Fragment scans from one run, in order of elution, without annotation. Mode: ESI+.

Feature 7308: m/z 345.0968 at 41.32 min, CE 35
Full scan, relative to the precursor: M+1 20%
299.101 (3), 312.039 (17), 313.178 (4), 314.962 (4), 327.324 (6), 330.085 (100), 331.118 (19)

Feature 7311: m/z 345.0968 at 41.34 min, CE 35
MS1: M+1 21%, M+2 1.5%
299.102 (3), 312.119 (18), 313.161 (3), 315.131 (4), 327.198 (5), 330.156 (100), 331.146 (17)

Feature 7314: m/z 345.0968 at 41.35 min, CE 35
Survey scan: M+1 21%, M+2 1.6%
294.099 (3), 299.117 (3), 312.102 (18), 313.143 (4), 315.091 (4), 327.173 (5), 330.118 (100), 331.126 (20)

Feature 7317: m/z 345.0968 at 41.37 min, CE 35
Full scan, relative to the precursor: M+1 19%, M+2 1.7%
294.127 (3), 299.203 (3), 312.048 (15), 313.209 (5), 315.060 (4), 327.256 (4), 330.104 (100), 331.183 (18)

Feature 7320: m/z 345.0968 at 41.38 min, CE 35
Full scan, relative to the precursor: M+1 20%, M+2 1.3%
299.097 (2), 312.053 (18), 313.260 (3), 315.211 (3), 327.135 (3), 330.060 (100), 331.196 (16)

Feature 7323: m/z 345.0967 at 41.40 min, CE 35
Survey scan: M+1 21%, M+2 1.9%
284.116 (2), 294.205 (2), 299.148 (3), 312.084 (16), 313.106 (4), 315.180 (3), 327.241 (3), 330.169 (100), 331.289 (16)

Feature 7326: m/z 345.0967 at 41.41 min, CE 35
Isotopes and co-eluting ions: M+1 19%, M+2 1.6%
284.101 (3), 299.180 (4), 312.044 (17), 313.051 (3), 315.129 (4), 327.253 (4), 330.091 (100), 331.167 (18)

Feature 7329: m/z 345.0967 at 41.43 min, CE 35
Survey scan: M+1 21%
294.054 (2), 299.097 (4), 312.084 (18), 313.146 (5), 315.186 (4), 327.107 (4), 330.122 (100), 331.240 (18)

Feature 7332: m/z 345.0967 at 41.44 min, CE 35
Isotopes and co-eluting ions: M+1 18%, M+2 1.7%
294.025 (2), 299.125 (3), 312.032 (15), 313.157 (4), 315.094 (4), 327.129 (3), 330.042 (100), 331.112 (16)

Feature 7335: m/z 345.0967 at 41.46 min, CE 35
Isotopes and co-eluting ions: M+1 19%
294.144 (3), 299.102 (4), 312.154 (17), 313.108 (3), 315.062 (4), 327.219 (4), 330.187 (100), 331.185 (19)

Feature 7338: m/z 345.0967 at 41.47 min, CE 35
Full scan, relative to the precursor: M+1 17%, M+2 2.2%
299.170 (3), 312.065 (18), 313.220 (3), 315.213 (4), 327.268 (4), 330.130 (100), 331.086 (18)

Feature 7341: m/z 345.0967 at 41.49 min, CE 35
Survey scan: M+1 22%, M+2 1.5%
294.088 (2), 299.214 (4), 312.109 (19), 313.087 (5), 315.112 (4), 327.198 (5), 330.125 (100), 331.103 (18)

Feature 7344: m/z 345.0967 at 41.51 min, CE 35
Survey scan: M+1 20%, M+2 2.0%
284.120 (2), 299.204 (4), 312.118 (16), 313.077 (3), 315.080 (4), 327.259 (5), 330.127 (100), 331.205 (19)

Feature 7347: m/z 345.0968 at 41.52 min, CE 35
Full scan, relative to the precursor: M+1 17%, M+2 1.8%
312.082 (19), 313.191 (3), 315.128 (4), 327.218 (8), 330.122 (100), 331.075 (18)

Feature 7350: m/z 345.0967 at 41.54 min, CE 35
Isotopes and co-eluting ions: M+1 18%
294.228 (2), 299.147 (3), 312.187 (18), 313.240 (4), 315.076 (4), 327.193 (9), 330.123 (100), 331.202 (17)

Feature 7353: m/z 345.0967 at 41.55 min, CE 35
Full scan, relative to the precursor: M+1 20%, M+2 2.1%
294.158 (2), 299.177 (3), 312.074 (17), 313.175 (4), 315.117 (4), 327.173 (7), 330.070 (100), 331.105 (17)

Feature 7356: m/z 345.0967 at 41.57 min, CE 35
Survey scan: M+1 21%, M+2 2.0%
299.239 (3), 312.089 (18), 313.183 (4), 315.198 (3), 327.181 (10), 328.231 (3), 330.133 (100), 331.154 (18)

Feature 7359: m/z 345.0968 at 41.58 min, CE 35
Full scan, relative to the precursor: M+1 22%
299.169 (3), 312.083 (18), 313.173 (3), 315.228 (3), 327.181 (16), 328.235 (2), 330.115 (100), 331.126 (16)

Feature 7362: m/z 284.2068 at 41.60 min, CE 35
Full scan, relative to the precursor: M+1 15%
133.079 (2), 239.102 (100), 240.085 (9)

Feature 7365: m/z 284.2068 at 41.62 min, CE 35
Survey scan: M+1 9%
239.103 (100), 240.156 (7)

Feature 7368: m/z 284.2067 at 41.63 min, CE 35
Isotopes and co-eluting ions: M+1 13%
239.119 (100), 240.165 (8)

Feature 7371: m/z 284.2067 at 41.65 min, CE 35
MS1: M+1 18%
133.113 (2), 239.137 (100), 240.269 (8)

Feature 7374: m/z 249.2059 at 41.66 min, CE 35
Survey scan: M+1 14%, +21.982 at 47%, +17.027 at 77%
100.951 (5), 115.012 (32), 117.079 (11), 173.016 (100), 174.167 (5), 175.159 (6), 230.934 (5)

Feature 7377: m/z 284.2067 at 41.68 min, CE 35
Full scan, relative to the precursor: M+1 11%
133.084 (2), 239.132 (100), 240.091 (7)

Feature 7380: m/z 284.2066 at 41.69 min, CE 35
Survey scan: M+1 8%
239.182 (100), 240.110 (9)

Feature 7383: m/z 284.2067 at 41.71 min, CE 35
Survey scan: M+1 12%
133.149 (2), 239.159 (100), 240.250 (7)

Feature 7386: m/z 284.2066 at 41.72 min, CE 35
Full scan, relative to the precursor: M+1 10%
239.108 (100), 240.096 (7)

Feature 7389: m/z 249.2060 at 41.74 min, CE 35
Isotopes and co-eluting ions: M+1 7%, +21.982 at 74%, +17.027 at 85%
101.074 (6), 115.085 (30), 116.030 (2), 117.009 (13), 133.145 (3), 173.037 (100), 174.013 (5), 174.943 (6), 231.060 (5)

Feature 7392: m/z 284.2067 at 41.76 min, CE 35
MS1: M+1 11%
133.162 (2), 239.158 (100), 240.254 (8)

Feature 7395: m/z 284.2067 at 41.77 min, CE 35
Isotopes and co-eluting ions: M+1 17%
133.073 (2), 239.130 (100), 240.244 (8)

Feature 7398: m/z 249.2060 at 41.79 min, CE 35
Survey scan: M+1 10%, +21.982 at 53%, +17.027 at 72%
101.060 (6), 114.972 (32), 117.079 (14), 173.039 (100), 174.220 (5), 174.997 (4), 230.955 (5)

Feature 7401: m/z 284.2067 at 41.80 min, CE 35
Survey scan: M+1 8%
133.112 (2), 239.130 (100), 240.044 (8)

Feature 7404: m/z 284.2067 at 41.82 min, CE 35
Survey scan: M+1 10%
239.140 (100), 240.078 (7)

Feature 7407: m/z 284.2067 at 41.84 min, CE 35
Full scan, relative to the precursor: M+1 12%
239.104 (100), 240.176 (9)

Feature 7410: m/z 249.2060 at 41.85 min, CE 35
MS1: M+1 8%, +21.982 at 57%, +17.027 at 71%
101.022 (7), 114.999 (34), 117.100 (15), 173.004 (100), 174.189 (8), 175.119 (7), 230.877 (6)

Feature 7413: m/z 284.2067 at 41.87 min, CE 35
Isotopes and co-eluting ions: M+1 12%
239.134 (100), 240.168 (8)

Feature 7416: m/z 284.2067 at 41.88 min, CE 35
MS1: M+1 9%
239.167 (100), 240.133 (8)

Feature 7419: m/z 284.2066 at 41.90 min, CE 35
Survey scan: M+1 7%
239.144 (100), 240.128 (9)

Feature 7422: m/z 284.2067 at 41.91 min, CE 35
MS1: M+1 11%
133.025 (2), 239.127 (100), 240.072 (8)

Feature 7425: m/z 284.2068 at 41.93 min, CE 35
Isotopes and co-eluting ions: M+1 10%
133.106 (2), 239.123 (100), 240.074 (8)

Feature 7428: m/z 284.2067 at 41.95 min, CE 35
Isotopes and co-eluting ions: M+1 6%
133.112 (2), 239.120 (100), 240.185 (8)

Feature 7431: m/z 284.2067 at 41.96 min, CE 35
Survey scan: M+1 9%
239.140 (100), 240.174 (9)

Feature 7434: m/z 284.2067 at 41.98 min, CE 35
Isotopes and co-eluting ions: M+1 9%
132.997 (2), 239.094 (100), 240.092 (7)

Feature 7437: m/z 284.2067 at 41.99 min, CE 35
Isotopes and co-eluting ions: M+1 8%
133.124 (2), 239.103 (100), 240.199 (8)

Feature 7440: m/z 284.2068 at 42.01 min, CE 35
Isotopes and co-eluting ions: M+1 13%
133.145 (2), 239.159 (100), 240.241 (7)

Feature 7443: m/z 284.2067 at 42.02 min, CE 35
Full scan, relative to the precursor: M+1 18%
133.085 (2), 239.122 (100), 240.063 (8)

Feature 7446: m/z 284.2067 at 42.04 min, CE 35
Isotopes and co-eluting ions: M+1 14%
239.146 (100), 240.167 (8)

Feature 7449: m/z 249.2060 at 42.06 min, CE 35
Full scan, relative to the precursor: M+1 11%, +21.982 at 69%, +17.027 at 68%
100.910 (6), 114.987 (34), 116.851 (13), 173.007 (100), 174.009 (5), 175.084 (5), 230.926 (3)

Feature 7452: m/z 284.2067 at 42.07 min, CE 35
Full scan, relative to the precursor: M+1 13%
239.147 (100), 240.098 (9)

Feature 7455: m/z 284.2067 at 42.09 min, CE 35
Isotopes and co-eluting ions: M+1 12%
239.148 (100), 240.242 (7)

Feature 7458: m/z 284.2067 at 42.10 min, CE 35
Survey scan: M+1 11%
133.056 (2), 239.123 (100), 240.096 (8)

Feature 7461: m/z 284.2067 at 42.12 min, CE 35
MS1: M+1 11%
239.085 (100), 240.202 (7)

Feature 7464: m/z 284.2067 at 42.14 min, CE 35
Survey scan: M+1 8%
133.079 (2), 239.129 (100), 240.209 (8)

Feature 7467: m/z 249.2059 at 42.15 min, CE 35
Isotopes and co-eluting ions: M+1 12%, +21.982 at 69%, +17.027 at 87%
101.118 (5), 114.960 (30), 116.997 (11), 173.005 (100), 174.003 (5), 174.988 (6), 231.033 (4)

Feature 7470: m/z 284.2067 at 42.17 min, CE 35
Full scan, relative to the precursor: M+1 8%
239.117 (100), 240.040 (9)

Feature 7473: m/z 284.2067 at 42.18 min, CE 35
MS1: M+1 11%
239.104 (100), 240.164 (7)

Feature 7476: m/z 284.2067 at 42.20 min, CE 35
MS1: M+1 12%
239.120 (100), 240.097 (8)

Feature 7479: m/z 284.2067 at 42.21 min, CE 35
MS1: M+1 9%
239.091 (100), 240.085 (9)

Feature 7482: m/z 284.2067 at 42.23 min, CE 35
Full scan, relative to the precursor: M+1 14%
133.016 (3), 239.104 (100), 240.152 (8)

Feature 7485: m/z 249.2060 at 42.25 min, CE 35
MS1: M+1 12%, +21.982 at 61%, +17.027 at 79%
101.064 (5), 115.035 (30), 117.111 (12), 173.038 (100), 174.211 (5), 175.168 (5), 230.900 (4)

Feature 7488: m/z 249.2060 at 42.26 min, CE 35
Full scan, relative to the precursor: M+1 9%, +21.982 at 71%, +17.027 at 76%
101.085 (5), 114.933 (33), 117.057 (11), 173.025 (100), 173.974 (5), 174.967 (7), 231.165 (4)

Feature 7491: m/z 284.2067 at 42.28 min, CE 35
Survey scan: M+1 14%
239.067 (100), 240.059 (8)

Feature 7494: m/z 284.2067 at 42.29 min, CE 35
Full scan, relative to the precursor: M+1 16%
133.088 (2), 239.129 (100), 240.202 (7)

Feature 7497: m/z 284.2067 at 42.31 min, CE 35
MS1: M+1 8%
133.078 (2), 239.136 (100), 240.183 (8)

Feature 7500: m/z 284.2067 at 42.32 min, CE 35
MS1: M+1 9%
239.104 (100), 240.198 (8)

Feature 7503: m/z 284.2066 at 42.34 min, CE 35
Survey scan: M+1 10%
133.053 (2), 239.071 (100), 240.207 (8)

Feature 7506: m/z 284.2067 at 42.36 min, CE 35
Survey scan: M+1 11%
239.161 (100), 240.138 (9)

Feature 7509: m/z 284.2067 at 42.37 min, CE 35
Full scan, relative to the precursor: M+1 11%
239.152 (100), 240.142 (8)

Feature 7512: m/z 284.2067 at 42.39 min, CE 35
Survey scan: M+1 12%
133.170 (2), 239.072 (100), 240.102 (10)

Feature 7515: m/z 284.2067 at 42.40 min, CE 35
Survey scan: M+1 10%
239.101 (100), 240.161 (7)

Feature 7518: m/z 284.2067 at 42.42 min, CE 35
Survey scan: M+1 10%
239.123 (100), 240.205 (9)

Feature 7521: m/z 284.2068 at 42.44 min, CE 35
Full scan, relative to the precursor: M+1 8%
239.165 (100), 240.157 (8)

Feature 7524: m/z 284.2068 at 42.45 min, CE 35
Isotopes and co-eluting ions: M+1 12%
133.047 (2), 239.127 (100), 240.212 (7)

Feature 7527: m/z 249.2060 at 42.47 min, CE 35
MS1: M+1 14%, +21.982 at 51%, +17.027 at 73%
100.970 (5), 114.912 (31), 117.112 (11), 173.028 (100), 174.068 (5), 174.969 (8), 230.946 (5)

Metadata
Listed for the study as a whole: Lotus japonicus, blank sample
Mass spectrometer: LTQ-FT (Thermo Fisher Scientific)
Sample: ecotype: MG-20; organism: Lotus japonicus; tissue: flower
Study: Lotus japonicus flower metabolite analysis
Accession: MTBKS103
